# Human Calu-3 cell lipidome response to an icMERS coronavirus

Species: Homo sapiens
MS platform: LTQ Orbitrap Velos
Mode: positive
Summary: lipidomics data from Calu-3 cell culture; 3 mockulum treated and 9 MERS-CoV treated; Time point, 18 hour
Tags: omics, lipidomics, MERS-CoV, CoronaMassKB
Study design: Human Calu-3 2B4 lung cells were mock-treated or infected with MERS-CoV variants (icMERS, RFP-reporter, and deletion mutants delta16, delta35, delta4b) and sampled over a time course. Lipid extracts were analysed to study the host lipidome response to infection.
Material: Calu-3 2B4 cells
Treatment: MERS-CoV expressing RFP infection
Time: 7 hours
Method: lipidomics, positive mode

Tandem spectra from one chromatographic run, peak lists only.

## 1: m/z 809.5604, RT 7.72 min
434.2356:100 809.5591:69 749.7638:44 791.9421:35 207.9780:35 624.5049:30 603.6060:28 792.6676:23 774.7838:23 773.3621:22 722.4590:19 525.2483:18 435.1392:18 695.5381:17

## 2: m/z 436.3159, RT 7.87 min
377.3336:100 418.2802:43 376.2788:32 378.3355:31 419.2676:23 350.9410:11 324.9685:8 393.1635:8 374.3678:8 391.2831:6 358.3171:5 283.2695:5 401.3703:4 349.2505:4

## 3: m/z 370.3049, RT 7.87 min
334.2348:100 332.2224:8 220.1290:5 305.7069:3 354.3076:3 194.9557:3 132.0169:3 309.9613:2

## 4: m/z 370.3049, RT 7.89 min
334.2258:100 352.3329:30 353.2676:17 329.1646:9 335.3826:8 332.3181:7 324.2514:5 312.3823:4 282.2509:4 310.3319:4 328.1805:4 296.2676:4 285.0121:4 309.3539:4

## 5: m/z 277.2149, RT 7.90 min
277.2135:100 165.1271:10 259.2054:7 149.0595:6 135.1166:5 109.1008:4 207.1375:4 149.1323:4 179.1426:4 121.1010:3 151.1115:3 147.1167:3 221.1535:3 95.0487:3

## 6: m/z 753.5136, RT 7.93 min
377.2617:100 376.2584:66 378.2646:53 251.8751:4 564.6000:4 430.0131:4 647.6660:4 395.4442:4 235.7368:4 444.1288:4 599.7682:4 239.7743:4 433.4749:4 222.2581:4

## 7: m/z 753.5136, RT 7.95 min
377.2927:100 376.3078:58 378.2799:57

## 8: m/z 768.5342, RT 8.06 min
751.6201:100 393.3827:73 670.6332:52 485.3191:26 465.3968:20 749.0454:15 581.3559:12 612.3548:10 705.2574:10 466.3885:10 724.2542:9 627.8550:9 695.5779:7 725.4033:7

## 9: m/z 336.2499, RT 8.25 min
318.2335:100 252.1075:12 319.2079:6 224.1220:4 277.1910:3 222.1883:2

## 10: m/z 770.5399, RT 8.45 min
686.2360:100 752.3367:98 466.3493:98 753.3768:95 734.5781:68 685.5548:62 487.3331:54 563.6434:50 735.4395:46 375.3789:44 722.5233:42 642.0408:41 689.1829:38 727.1537:36

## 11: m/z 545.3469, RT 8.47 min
485.5061:100 527.5427:71 413.3833:42 487.3039:39 455.4577:31 376.3822:25 460.3536:21 528.5609:20 502.4901:19 415.4393:18 423.2159:15 454.4951:15 219.1992:14 433.4331:13

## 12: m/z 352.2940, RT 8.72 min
334.2286:100 352.2988:56 238.2155:47 180.1211:43 335.2983:41 208.0649:29 194.1585:29 292.2682:28 181.0214:24 294.2636:24 210.1227:20 236.2844:18 222.2345:18 320.2852:16

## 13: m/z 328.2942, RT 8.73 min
179.1036:100 180.1082:62 105.0332:36 240.1676:35 98.9837:31 226.8856:25 106.0359:21 256.1986:14 239.1588:14 170.1187:12 280.2136:12 109.1015:12 202.1534:10 101.9976:9

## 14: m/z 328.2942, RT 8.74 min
310.2161:100 311.1812:81 253.0006:31 240.2045:21 251.0200:18 283.2422:17 292.2834:14 198.9593:14 293.2650:12 256.2506:11 180.1389:10 282.2394:10 270.2258:10 239.1962:9

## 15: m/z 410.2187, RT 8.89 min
392.2441:100 327.1303:51 393.2122:50 336.1128:34 350.1836:22 326.0866:13 374.2051:13 254.1448:13 375.2909:9 395.3080:9 376.2667:9 156.1140:8 309.1108:8 310.0836:7

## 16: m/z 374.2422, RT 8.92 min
319.1586:100 356.3773:12 357.2956:6 263.0375:4 316.1849:4 290.2388:3 314.1944:2

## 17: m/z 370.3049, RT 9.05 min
334.2344:100 195.0357:17 220.1303:15 234.1443:6 208.1295:5 355.4066:3 353.1742:3 292.0321:3 114.0918:3 199.1030:3 107.1325:2 157.9261:2 226.9734:2 140.0251:2

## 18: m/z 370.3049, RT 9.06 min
334.2125:100 353.2707:41 328.9325:39 352.2429:31 194.9423:15 312.2535:13 310.9903:11 335.1859:8 295.0498:8 325.2048:8 338.1350:7 362.4067:6 220.0876:6 100.1136:5

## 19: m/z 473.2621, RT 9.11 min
456.2560:100 455.4348:72 415.2891:22 417.3313:21 413.3561:16 410.0042:13 414.2188:11 353.2262:11 464.8727:10 391.9524:9 457.1168:9 462.0337:8 427.2830:8 463.2965:8

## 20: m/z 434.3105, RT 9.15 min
376.2584:100 244.9967:48 164.9204:43 434.3137:24 378.0972:22 377.0891:18 147.1164:15 375.1544:13 210.1857:13 416.2843:13 128.9530:12 227.2129:11 405.7720:11 159.9191:11

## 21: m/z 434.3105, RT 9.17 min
416.2817:100 376.2752:69 417.2389:49 322.9225:34 321.0732:33 378.1295:26 374.1839:25 425.5141:20 389.2565:14 164.8885:14 377.2115:12 417.9357:12 137.0292:11 415.3143:11

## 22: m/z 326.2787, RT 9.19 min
308.2193:100 309.1543:62 251.0055:51 239.1837:30 205.0250:29 179.0726:21 291.2237:12 148.9303:12 104.9793:11 280.1447:10 254.2584:10 283.3500:9 290.1722:9 267.2655:9

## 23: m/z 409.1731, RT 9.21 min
391.3512:100 392.2947:85 394.3039:80 349.3109:24 336.2751:21 327.1901:20 374.3914:20 351.2347:17 363.3175:15 390.3157:15 309.1667:12 381.3366:11 352.9647:10 373.3514:9

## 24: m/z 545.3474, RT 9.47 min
527.4913:100 485.2203:93 528.4393:91 446.3353:75 511.3495:60 510.1682:60 460.2882:49 471.4472:47 487.4210:43 404.2917:37 445.3494:31 501.1155:31 526.7324:29 469.4356:29

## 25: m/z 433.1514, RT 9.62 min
377.1082:100 320.9792:40 279.0540:29 244.9533:15 335.2266:13 215.0915:12 222.9895:12 415.2946:7 416.3175:5 388.2078:5 376.1758:4 158.9928:4 322.9748:4 378.1650:3

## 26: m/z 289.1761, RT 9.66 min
271.2196:100 106.0144:52 227.1248:24 148.9220:22 243.1084:20 261.1962:17 272.1680:16 228.1912:15 167.0026:12 107.0716:12 233.1070:12 231.2088:11 245.1014:8 229.1813:8

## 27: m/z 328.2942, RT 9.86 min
310.3099:100 256.1822:82 311.2338:43 255.2223:26 253.1165:26 149.0019:22 250.1885:20 292.3203:15 150.0479:15 274.2603:14 105.0408:9 251.0668:9 269.2611:8 252.1535:8

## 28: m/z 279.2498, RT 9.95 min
262.2038:100 244.1787:39 261.1959:36 243.1964:13 204.9825:11 149.0306:6 223.1426:5 178.1640:4 195.1740:4 163.1474:4 209.2014:3 182.1462:3 177.1127:3 123.0298:3

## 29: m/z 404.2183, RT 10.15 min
386.4112:100 341.2168:41 318.1482:30 387.2988:30 376.3951:20 332.2402:16 388.2638:14 347.2501:11 385.4710:11 326.3626:9 319.0554:9 358.3184:9 317.1976:8 284.2566:8

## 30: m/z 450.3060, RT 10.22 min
392.2690:100 432.4031:19 433.3593:14 450.3119:13 394.1329:7 365.2980:5 395.1697:5 391.4018:4 393.1592:3 404.7315:3 390.3273:3 311.1993:2 414.3531:2 336.1350:2

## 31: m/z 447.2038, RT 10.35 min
353.1868:100 447.2047:70 165.0309:51 391.1426:41 297.1243:27 241.0621:15 161.0724:4 95.0252:4 147.1165:3 413.3036:3 335.0803:2

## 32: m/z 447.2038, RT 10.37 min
391.1244:100 353.1629:73 430.3367:25 447.2076:18 429.2470:11 431.2099:6 289.0584:6 141.1104:5 392.0821:4 412.2544:4 413.3393:4 354.1497:4 307.1276:3 335.0777:3

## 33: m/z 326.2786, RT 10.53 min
205.0226:100 309.1348:75 308.2034:46 104.9472:39 294.0573:35 250.8484:23 270.2188:12 265.9996:12 291.2197:5 206.1157:5 269.2947:5 223.0033:4 148.9643:4 290.2501:4

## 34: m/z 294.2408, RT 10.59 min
294.2404:100 277.2157:73 179.1428:27 259.2053:18 196.1693:16 161.1323:10 241.1948:8 151.1116:7 135.1166:7 99.0801:7 276.2318:6 121.1010:5 163.1116:4 175.1478:4

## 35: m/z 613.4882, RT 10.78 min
318.3209:100 595.4637:81 596.4507:40 357.2019:33 553.4346:32 358.2063:28 570.1779:27 527.7718:27 554.3041:25 531.4091:24 356.1525:24 580.4413:23 555.3803:22 528.9800:21

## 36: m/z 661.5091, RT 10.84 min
522.4226:100 643.5946:71 474.4439:17 549.4244:7 587.5212:4 644.6027:3

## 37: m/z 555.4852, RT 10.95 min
538.4871:100 521.5592:32 520.4889:18 539.4935:16 278.2044:12 503.5195:8 537.4356:6 261.2007:4 522.5651:4 547.0215:4 495.2857:4 440.4263:3 467.2254:3 412.4237:2

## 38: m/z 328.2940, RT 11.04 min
292.2240:100 310.1502:12 326.2054:11 226.8864:7 105.0334:6 311.2355:6 206.0884:6 208.1192:6 310.2385:5 205.0876:5 106.0358:5 310.2753:4 256.7670:3 182.1362:3

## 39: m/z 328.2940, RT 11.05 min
209.0276:100 310.2224:62 292.1706:54 311.2407:40 253.0204:10 268.0814:7 293.2445:7 251.0039:6 252.0284:3 208.1316:3 207.0864:3 104.9796:2 224.0518:2

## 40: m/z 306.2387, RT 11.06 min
306.2395:100 222.1233:3 288.2318:3 226.8851:1 264.9860:1 223.1073:1 289.2144:1 95.0853:1

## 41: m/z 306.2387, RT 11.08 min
252.2581:100 288.1922:90 289.3008:56 270.3132:12 250.0000:9 271.3317:8 124.1426:7 248.1578:7 222.1479:6 274.2897:6 154.0809:6 217.1076:6 260.2350:6 251.2342:5

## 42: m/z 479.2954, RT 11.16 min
461.2998:100 462.3501:29 421.3936:29 318.3311:18 392.2413:16 419.2462:15 367.2774:10 442.3442:10 397.3722:8 433.3145:8 395.1391:8 444.3813:8 341.2670:6 417.0933:6

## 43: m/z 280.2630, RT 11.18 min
263.2063:100 245.2076:42 262.2413:26 244.2055:11 165.1759:5 184.1728:4 179.1226:4 261.1978:3 243.2117:3 170.0827:3 149.0681:3 135.0317:2 156.0649:2 163.0818:2

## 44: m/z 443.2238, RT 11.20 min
233.1206:100 425.2545:98 383.1938:49 426.2518:38 397.3343:25 435.2692:21 385.1773:20 358.2161:16 434.5081:14 387.4009:13 316.0875:13 369.4278:13 299.2646:11 371.7312:11

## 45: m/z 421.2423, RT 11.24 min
376.2610:100 319.1585:46 403.3657:17 337.2383:9 321.1840:4 375.3180:4 361.2691:3 404.3641:3

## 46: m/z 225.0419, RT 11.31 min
208.9765:100 207.1479:88 105.0681:26 189.2104:22 179.1978:17 210.9857:14 127.0860:14 151.1347:13 109.1414:13 137.0436:10 209.8410:8 123.0581:8 165.1380:7 139.1261:6

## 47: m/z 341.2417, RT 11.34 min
324.2067:100 293.2496:38 323.2242:29 182.0664:22 269.1968:19 219.0602:18 278.2404:12 294.2194:8 114.0216:7 306.2057:6 128.0415:6 166.0605:5 223.2195:5 277.2178:4

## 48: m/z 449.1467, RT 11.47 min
449.1478:100 393.0854:77 260.9916:38 337.0230:27 432.3464:6 415.3188:4 210.1846:4 147.1168:4 414.3350:3 227.2110:2

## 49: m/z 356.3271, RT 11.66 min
338.2872:100 339.2345:47 296.2304:28 256.1502:23 300.2116:22 318.3042:21 320.2126:20 310.2455:20 271.0945:18 199.1370:17 102.9747:17 297.2383:12 268.1219:12 141.0994:11

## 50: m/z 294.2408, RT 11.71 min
294.2403:100 277.2158:77 170.1174:24 259.2054:12 151.1116:10 152.1069:7 241.1948:6 161.1324:5 153.0909:5 231.2104:5 179.1429:5 135.1167:5 249.2208:4 107.0852:4

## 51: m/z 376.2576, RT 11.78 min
318.2711:100 293.2068:64 358.2714:62 316.1978:29 302.1960:28 359.2638:24 294.2685:12 320.1813:8 278.2887:6 334.2265:5 275.1943:5 209.1509:5 317.3132:5 303.2388:5

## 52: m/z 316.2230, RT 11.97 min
316.2263:100 298.2988:24 299.2242:20 271.2329:7 272.2106:5 270.2863:3 260.2453:3 259.2547:3 232.1209:3 263.2035:2 194.0648:2 252.2407:2 187.1456:2 231.1502:2

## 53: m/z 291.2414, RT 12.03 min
169.0167:100 249.1463:99 273.1641:63 274.1632:48 235.0604:19 203.0283:18 259.1236:16 151.0827:13 263.1468:9 233.2933:8 217.1087:8 245.2126:7 160.8795:7 231.1408:6

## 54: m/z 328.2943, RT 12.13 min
311.2388:100 310.2497:32 292.2636:13 293.2051:11 251.0644:10 253.0334:10 104.9994:5 268.2571:5 209.1075:4 213.1687:4 208.1292:3 283.1736:3 286.2942:3 269.2175:3

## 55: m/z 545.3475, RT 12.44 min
527.2917:100 528.4417:49 536.7003:26 510.3381:24 485.3520:23 377.3521:18 442.3579:16 263.2399:15 486.7408:14 464.1753:14 423.8724:14 205.0257:13 247.0681:12 443.3684:12

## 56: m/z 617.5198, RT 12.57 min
320.2625:100 599.4571:38 600.3732:26 559.3769:26 545.1378:18 558.2744:13 532.2914:11 557.2961:10 582.6707:9 533.2838:7 587.1346:7 477.4691:6 608.8157:6 437.2522:6

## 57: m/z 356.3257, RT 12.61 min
318.2392:100 234.1219:12 264.0029:11 218.8675:9 137.0568:8 329.0246:8

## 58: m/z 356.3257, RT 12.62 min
318.2309:100 338.2879:58 284.2884:31 339.2744:28 234.2101:27 283.2863:11 238.2240:11 310.3391:10 300.2189:9 320.2828:9 296.2664:7 256.2297:6 232.9982:6 255.1807:6

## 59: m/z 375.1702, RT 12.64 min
375.1713:100 319.1086:99 263.0464:26

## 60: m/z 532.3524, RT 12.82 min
487.2526:100 431.2198:25 515.3875:8

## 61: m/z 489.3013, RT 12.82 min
377.1774:100 376.1749:63 320.1118:21 321.1147:21 375.1716:11 433.2405:9 319.1091:6 128.9534:3 432.2349:3 265.0514:2

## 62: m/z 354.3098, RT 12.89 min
318.2477:100 102.9738:56 175.1118:29 337.2319:22 336.1411:11 309.1872:6 282.1499:4 296.2613:4 256.2346:3 319.1531:3 308.1665:3 194.1662:2 211.2073:2 339.2596:2

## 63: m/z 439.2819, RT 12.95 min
421.3644:100 422.3821:29 411.3826:8 404.4665:8 379.3769:7 393.3943:6 231.1117:6 351.3062:6 233.2195:5 403.4059:5 383.1850:4 317.2894:3 352.3034:3 365.3679:3

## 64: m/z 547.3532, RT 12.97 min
487.2854:100 529.4525:35 530.4453:22 362.2503:17 488.2844:17 249.7960:8 538.4200:6 389.3246:5 361.3643:4 447.9028:4 511.9060:4 271.2927:4 528.4309:4 525.1665:3

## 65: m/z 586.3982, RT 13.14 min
569.2913:100 487.3195:61 526.2457:29 568.2466:18 387.2447:16 194.9961:15 431.3187:12 386.2120:11 531.2632:9 288.8666:9 528.3091:8 369.2802:8 411.3134:8 527.1104:8

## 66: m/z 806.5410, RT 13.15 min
509.2779:100 320.2555:83 607.5556:21 719.4547:9 606.5544:4 621.5353:3 785.4047:3 231.7821:3 700.8064:3 332.9764:3 274.0576:2 230.0141:2 767.4536:2

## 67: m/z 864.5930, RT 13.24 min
567.3677:100 531.3776:97 679.5863:73 847.3306:70 777.6870:60 846.3983:45 806.6608:44 763.6288:37 779.6816:36 805.8141:33 320.3205:32 509.3736:30 848.0057:27 665.3287:16

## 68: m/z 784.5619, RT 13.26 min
280.3488:100 487.2599:80 298.3156:76 766.7578:66 767.6188:61 296.2977:60 577.7197:47 699.3862:38 585.6039:31 309.3395:27 208.0347:23 263.3061:20 245.2069:18 697.7448:17

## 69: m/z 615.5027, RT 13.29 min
318.2537:100 531.2527:28 320.3113:25 597.4589:17 598.5031:15 475.5087:12 599.4744:10 319.3274:8 555.3393:6 441.3362:4 606.5403:4 416.3489:4 474.5119:3 456.5003:3

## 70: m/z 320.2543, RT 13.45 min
320.2530:100 264.0154:32 263.0443:14 302.3317:4 303.2937:1 266.3176:1 208.2123:1

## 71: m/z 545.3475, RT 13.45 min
527.1736:100 483.5484:37 509.4926:33 485.5652:29 405.3670:28 510.4099:28 387.3309:21 484.2239:21 234.9150:20 359.1011:20 446.0168:19 527.9440:19 245.1140:18 536.4702:16

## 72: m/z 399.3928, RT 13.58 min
199.0728:100 299.1611:32 143.0102:15 101.0957:11 200.2005:8 98.9838:5 243.0987:4 124.9995:3 225.0880:2

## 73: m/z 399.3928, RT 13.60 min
299.1653:100 200.1537:19 199.0367:17

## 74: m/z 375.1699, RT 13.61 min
319.1089:100 375.1717:60 263.0465:45

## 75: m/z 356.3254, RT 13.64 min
318.2384:100 286.0122:33 249.2125:32 207.2247:32 109.1007:30 340.7399:30 112.8500:29 150.1141:29 297.0671:29 135.8822:27 288.8237:25 206.2485:25

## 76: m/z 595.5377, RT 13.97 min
577.3918:100 578.3434:55 535.3110:51 415.3037:45 536.2322:34 537.3845:32 551.9256:24 533.7219:23 551.1528:22 463.2569:18 560.5827:17 503.1644:16 434.2245:15 441.3006:15

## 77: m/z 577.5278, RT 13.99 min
560.4498:100 559.4705:22 561.4143:16 569.2007:11 265.2612:9 517.3705:7 519.3367:4 448.3109:4 177.0838:3 391.3299:3 322.0441:3 534.2776:3 280.1636:3 467.3236:3

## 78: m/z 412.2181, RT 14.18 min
355.1494:100 356.1573:55 412.2197:21 313.1517:17 257.0892:7 298.0788:4 271.0925:3 328.1630:3

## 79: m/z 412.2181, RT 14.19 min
356.1985:100 355.2169:34 369.2596:15 313.1855:9 357.1580:4 394.3286:2

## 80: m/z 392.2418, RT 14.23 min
392.2442:100 308.1862:53 307.1843:31 306.1807:10 374.2449:3 364.2519:3 309.1718:1 293.7971:1 197.8995:1

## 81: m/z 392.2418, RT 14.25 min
307.1764:100 308.1653:83 374.2521:71 306.1909:30 290.1418:16 309.1529:10 289.1628:8 363.2444:4 364.2732:3 224.1001:3 223.0776:2

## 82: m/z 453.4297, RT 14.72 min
227.1907:100 228.1791:56 226.1837:52 435.3370:15 436.3998:7 312.3437:6 210.1591:4 371.2419:4 393.3104:4 395.2195:3 192.2156:2 353.2732:2

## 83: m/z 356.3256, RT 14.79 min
320.2888:100 227.1224:46 339.2701:29 338.2397:17 313.1943:13 356.3228:9 282.1325:8 271.2534:7 288.1638:5 268.0827:5 318.2956:4 299.1353:4 266.1774:3 321.2413:3

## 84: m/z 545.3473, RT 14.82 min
284.1362:100 527.4066:93 282.2060:60 528.4169:60 266.1480:59 485.2145:57 459.7879:47 510.3398:35 320.0715:33 487.0773:24 502.4550:23 503.3830:23 463.3115:21 431.6797:21

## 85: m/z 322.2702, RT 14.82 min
322.2703:100 305.2471:1

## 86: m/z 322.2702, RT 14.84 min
305.2772:100 304.2704:84 224.2322:13 287.2698:13 198.1737:10 207.2044:8 266.2087:4 278.7961:4 286.3382:3 122.9900:3 194.2264:3 264.2441:3 263.3020:3 209.0988:3

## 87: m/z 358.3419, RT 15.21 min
320.2553:100 245.1895:24 322.2617:7 302.1848:2

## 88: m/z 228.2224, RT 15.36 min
211.2110:100 193.1877:41 210.1612:13 191.1508:9 192.1381:5 211.8540:2 171.1480:2

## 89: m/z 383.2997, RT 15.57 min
365.3897:100 261.1531:36 325.3034:27 323.1950:27 366.3703:14 251.1494:11 309.3236:10 324.2890:8 320.3358:8 271.1998:8 253.1633:7 347.4014:7 355.2892:7 191.1255:6

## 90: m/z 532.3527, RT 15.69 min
375.1716:100 431.2336:90 487.2964:31 532.3529:22 319.1088:3

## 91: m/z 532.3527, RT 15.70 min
487.3284:100 431.2829:25 532.3577:22 515.3773:3
